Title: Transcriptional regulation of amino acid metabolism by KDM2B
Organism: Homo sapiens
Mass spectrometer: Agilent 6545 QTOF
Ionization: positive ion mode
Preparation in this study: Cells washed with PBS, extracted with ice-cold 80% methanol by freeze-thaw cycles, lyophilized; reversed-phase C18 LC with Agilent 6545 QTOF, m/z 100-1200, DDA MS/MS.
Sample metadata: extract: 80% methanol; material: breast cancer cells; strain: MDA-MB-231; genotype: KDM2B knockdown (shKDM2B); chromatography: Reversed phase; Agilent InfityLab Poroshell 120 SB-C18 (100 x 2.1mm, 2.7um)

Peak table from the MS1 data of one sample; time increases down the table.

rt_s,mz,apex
1080,568.474,4.2e5
1080,552.488,3.1e5
1080,475.413,2.9e5
1080,386.304,2.6e5
1080,213.159,2.1e5
1081,668.533,9.8e5
1081,177.980,7.8e5
1081,506.421,4.2e5
1081,158.096,3.9e5
1081,323.206,3.3e5
1081,639.538,3.1e5
1081,608.475,2.3e5
1081,326.340,1.6e5
1082,441.297,7.2e5
1082,455.312,3.5e5
1082,572.486,2.6e5
1082,400.378,2.5e5
1082,685.578,2.3e5
1082,433.441,1.7e5
1082,209.153,1.7e5
1082,582.489,1.5e5
1082,100.112,1.3e6
1082,567.497,1.1e6
1082,431.208,9.8e5
1082,512.474,6.6e5
1082,239.236,6.1e5
1082,376.341,5.8e5
1082,744.706,5.2e5
1082,130.050,5.0e5
1082,632.498,4.1e5
1082,337.222,4.1e5
1082,687.558,4.0e5
1082,396.407,3.9e5
1082,479.392,3.6e5
1082,415.237,3.3e5
1082,601.415,2.8e5
1082,519.425,2.7e5
1082,406.332,2.7e5
1082,297.154,2.6e5
1082,404.355,2.3e5
1082,271.262,2.2e5
1082,312.325,1.8e5
1083,374.305,1.1e6
1083,509.374,8.1e5
1083,980.795,6.5e5
1083,590.558,4.6e5
1083,410.389,3.3e5
1083,275.163,2.2e5
1083,311.170,1.7e5
1084,905.821,3.4e5
1084,587.400,3.2e5
1084,449.377,2.8e5
1084,129.102,1.9e5
1084,672.564,1.4e6
1084,522.436,1.0e6
1084,513.447,1.0e6
1084,599.523,5.7e5
1084,600.412,5.2e5
1084,677.538,4.4e5
1084,504.443,3.7e5
1084,745.709,2.6e5
1084,678.253,2.3e5
1084,402.357,1.7e5
1084,330.325,1.7e5
1084,614.428,1.6e5
1085,414.420,1.1e6
1085,708.595,1.0e6
1085,679.429,7.9e5
1085,680.546,7.0e5
1085,256.226,4.5e5
1085,153.057,3.7e5
1085,169.133,2.7e5
1085,399.365,2.6e5
1085,468.351,2.4e5
1085,392.373,2.1e5
1085,239.127,1.8e5
1085,319.294,1.7e5
1086,408.367,7.9e5
1086,676.677,2.7e5
1086,271.226,2.0e5
1086,162.006,1.8e5
1086,452.394,1.1e6
1086,586.398,5.8e5
1086,710.599,3.9e5
1086,628.194,2.7e5
1086,530.476,2.7e5
1086,270.278,1.7e5
1087,511.471,1.4e6
1087,347.332,1.0e6
1087,862.752,9.8e5
1087,571.529,8.6e5
1087,137.062,8.0e5
1087,466.443,4.6e5
1087,498.468,4.0e5
1087,669.534,3.7e5
1087,134.035,2.8e5
1087,688.561,2.8e5
1087,767.569,2.7e5
1087,160.953,1.6e5
1088,526.489,1.1e6
1088,130.159,7.1e5
1088,514.450,5.0e5
1088,509.422,3.9e5
1088,364.277,3.3e5
1088,341.304,1.9e5
1088,726.498,1.6e5
1088,85.100,1.6e5
1088,269.247,1.5e5
1089,780.725,1.7e5
1089,409.385,1.2e6
1089,607.478,6.5e5
1089,405.299,6.1e5
1089,367.376,5.9e5
1089,332.330,3.7e5
1089,426.383,2.5e5
1089,485.455,2.3e5
1089,143.959,2.2e5
1090,628.497,6.7e5
1090,354.336,6.3e5
1090,760.772,5.9e5
1090,716.551,3.3e5
1090,130.987,3.1e5
1090,674.562,2.3e5
1090,637.467,2.2e5
1090,374.369,1.7e5
1091,373.376,6.4e5
1091,215.182,4.1e5
1091,290.159,2.5e5
1091,112.112,1.7e5
1091,176.093,1.7e5
1091,631.495,6.0e5
1091,533.441,5.3e5
1091,385.348,5.2e5
1091,658.524,4.5e5
1091,864.752,3.5e5
1091,639.163,1.7e5
1092,706.601,1.0e6
1092,904.822,8.3e5
1092,395.399,5.3e5
1092,129.980,4.1e5
1092,484.453,4.0e5
1092,600.524,3.4e5
1092,625.379,1.9e5
1092,383.398,1.9e5
1092,334.185,1.8e5
1092,499.490,1.7e5
1093,586.510,6.6e5
1093,577.520,4.1e5
1093,680.432,3.5e5
1093,369.351,3.1e5
1093,256.262,3.0e5
1093,766.566,3.0e5
1093,529.467,2.8e5
1093,593.441,2.5e5
1093,943.868,2.1e5
1093,198.185,1.7e5
1093,711.554,1.7e5
1093,318.190,1.7e5
1093,189.130,1.6e5
1093,467.462,1.1e6
1093,515.413,3.4e5
1093,205.161,3.0e5
1093,388.341,2.6e5
1093,700.570,2.0e5
1093,569.478,1.8e5
1093,318.299,1.7e5
1094,412.250,8.6e5
1094,709.598,5.4e5
1094,480.458,3.2e5
1094,483.344,3.2e5
1094,91.039,2.8e5
1094,340.337,2.6e5
1094,685.577,2.3e5
1094,343.302,1.7e5
1094,305.195,1.5e5
1095,646.516,2.3e5
1095,587.545,1.8e5
1095,359.315,1.7e5
1095,269.258,1.7e5
1095,863.753,6.9e5
1095,638.535,6.2e5
1095,696.703,5.1e5
1095,153.057,2.8e5
1095,435.336,2.7e5
1095,869.649,1.6e5
1096,371.224,1.2e6
1096,532.439,1.1e6
1096,679.676,7.7e5
1096,459.301,6.6e5
1096,369.229,3.3e5
1096,417.228,3.0e5
1096,489.313,2.9e5
1096,461.362,2.8e5
1096,519.425,2.7e5
1096,349.258,1.9e5
1096,521.371,1.8e5
1096,449.255,1.7e5
1096,471.442,1.6e5
1097,401.341,9.2e5
1097,355.250,4.6e5
1097,482.324,3.2e5
1097,504.360,3.1e5
1097,139.123,2.0e5
1097,231.213,1.7e5
1097,169.133,2.0e5
1098,243.195,1.8e5
1099,442.452,7.0e5
1099,130.963,2.6e5
1099,592.495,2.3e5
1099,388.366,1.6e5
1100,136.112,4.1e5
1100,216.195,2.7e5
1100,176.143,1.7e5
1100,547.398,8.7e5
1100,297.278,4.5e5
1100,405.299,3.6e5
1100,311.184,1.7e5
1100,232.190,1.6e5
1101,169.085,2.9e5
1101,304.175,1.8e5
1102,270.278,2.9e5
1103,283.262,7.4e5
1103,401.380,4.3e5
1103,340.338,2.3e5
1103,227.211,1.7e5
1103,265.252,1.7e5
1104,736.540,3.2e5
1104,239.127,1.6e5
1104,708.511,7.0e5
1104,611.184,1.5e5
1105,129.979,3.6e5
1105,519.458,3.5e5
1105,615.412,2.9e5
1105,401.257,1.8e5
1105,213.159,1.7e5
1106,395.403,4.3e5
1106,308.294,3.8e5
1106,572.486,3.0e5
1106,938.852,2.4e5
1106,558.469,2.3e5
1106,682.486,2.1e5
1106,130.987,3.3e5
1106,278.159,1.5e5
1108,474.448,3.3e5
1108,358.240,2.1e5
1109,144.138,2.1e5
1110,680.479,1.1e6
1110,150.015,5.4e5
1110,190.038,2.5e5
1111,374.326,4.4e5
1111,136.061,3.2e5
1111,162.005,1.7e5
1112,610.183,3.2e5
1113,213.184,3.1e5
1113,183.101,1.9e5
1113,524.370,1.7e5
1113,937.855,1.5e5
1113,83.061,3.4e5
1113,571.487,2.1e5
1113,180.101,1.6e5
1113,230.174,1.5e5
1114,130.987,3.1e5
1114,246.943,2.3e5
1115,135.032,7.8e5
1115,94.065,4.6e5
1115,108.081,2.2e5
1115,112.112,2.0e5
1115,195.101,1.5e5
1115,532.473,2.6e5
1115,138.983,2.1e5
1115,209.033,1.5e5
1116,158.012,1.3e6
1116,103.007,5.6e5
1116,125.986,4.9e5
1116,284.913,1.8e5
1117,177.007,7.2e5
1117,84.960,6.9e5
1118,144.981,2.1e5
1118,195.017,1.8e5
1118,153.005,5.0e5
1119,262.915,7.8e5
1119,174.127,6.0e5
1119,329.004,3.9e5
1119,327.007,3.6e5
1119,160.953,2.3e5
1120,168.980,7.7e5
1120,158.154,4.6e5
1121,120.979,9.6e5
1121,100.076,9.4e5
1121,174.975,5.0e5
1122,186.981,3.8e5
1122,121.987,3.6e5
1122,133.079,1.2e6
1123,294.941,7.1e5
1123,113.000,1.9e5
1126,219.185,2.2e5
1127,131.961,3.5e5
1128,141.050,3.0e5
1129,126.981,5.7e5
1129,91.056,4.8e5
1129,161.997,1.6e5
1130,154.955,1.3e6
1131,129.138,2.9e5
1132,128.979,3.2e5
1133,152.008,4.0e5
1133,218.165,3.8e5
1133,146.974,2.7e5
1133,331.988,2.0e5
1133,192.979,1.1e6
1133,139.963,1.6e5
1134,100.932,1.6e5
1135,127.979,1.3e6
1135,171.989,5.0e5
1135,319.914,1.6e5
1136,310.914,1.3e6
1136,205.169,1.9e5
1137,231.185,2.6e5
1137,312.914,1.7e5
1137,156.952,4.0e5
1137,139.054,3.9e5
1138,100.112,8.1e5
1139,143.154,7.5e5
1140,117.139,7.7e5
1140,130.963,5.1e5
1140,531.835,2.0e5
1141,210.196,2.7e5
1141,88.969,1.9e5
1142,332.322,1.8e5
1142,193.169,3.3e5
1142,230.165,1.6e5
1143,278.887,8.6e5
1143,178.142,2.4e5
1143,531.501,2.4e5
1143,308.919,1.8e5
1143,234.196,1.7e5
1144,399.129,5.3e5
1144,188.211,2.7e5
1144,119.980,2.3e5
1144,216.955,1.7e5
1144,192.008,7.8e5
1144,300.885,2.0e5
1145,145.169,5.9e5
1145,192.157,4.0e5
1145,399.379,3.4e5
1145,161.165,1.6e5
1146,160.990,4.5e5
1147,398.877,4.4e5
1147,145.989,3.4e5
1147,230.934,1.7e5
1148,239.992,2.1e5
1148,246.196,2.4e5
1149,224.128,1.6e5
1150,136.062,2.4e5
1150,319.303,1.9e5
1153,295.927,5.3e5
1156,153.033,2.9e5
1157,182.023,8.6e5
1157,194.117,3.7e5
1159,233.184,2.8e5
1161,119.987,2.6e5
1162,294.919,8.0e5
1163,100.076,5.0e5
1163,205.002,4.1e5
1164,90.092,2.3e5
1164,125.039,4.0e5
1166,309.906,4.2e5
1166,185.973,4.1e5
1169,194.007,5.9e5
1169,149.997,3.3e5
1170,281.911,1.9e5
1171,179.063,1.0e6
1171,158.096,3.9e5
1172,100.112,6.9e5
1174,171.033,7.2e5
1174,136.021,3.8e5
1174,176.093,2.3e5
1175,187.126,1.4e6
1175,123.055,5.2e5
1175,272.916,3.3e5
1175,182.995,1.8e5
1175,213.159,1.8e5
1175,465.375,1.7e5
1176,172.032,6.7e5
1176,130.987,2.9e5
1177,161.981,5.4e5
1177,308.898,2.7e5
1177,553.411,1.7e5
1180,464.372,5.9e5
1182,168.007,2.4e5
1188,271.908,2.1e5
1190,576.385,1.9e5
1192,280.903,2.1e5
1201,100.076,3.9e5
1204,178.963,7.1e5
1205,145.049,1.9e5
1210,122.974,4.4e5
1215,100.112,4.0e5
1216,159.112,1.1e6
1218,90.092,2.1e5
1219,130.987,1.7e5
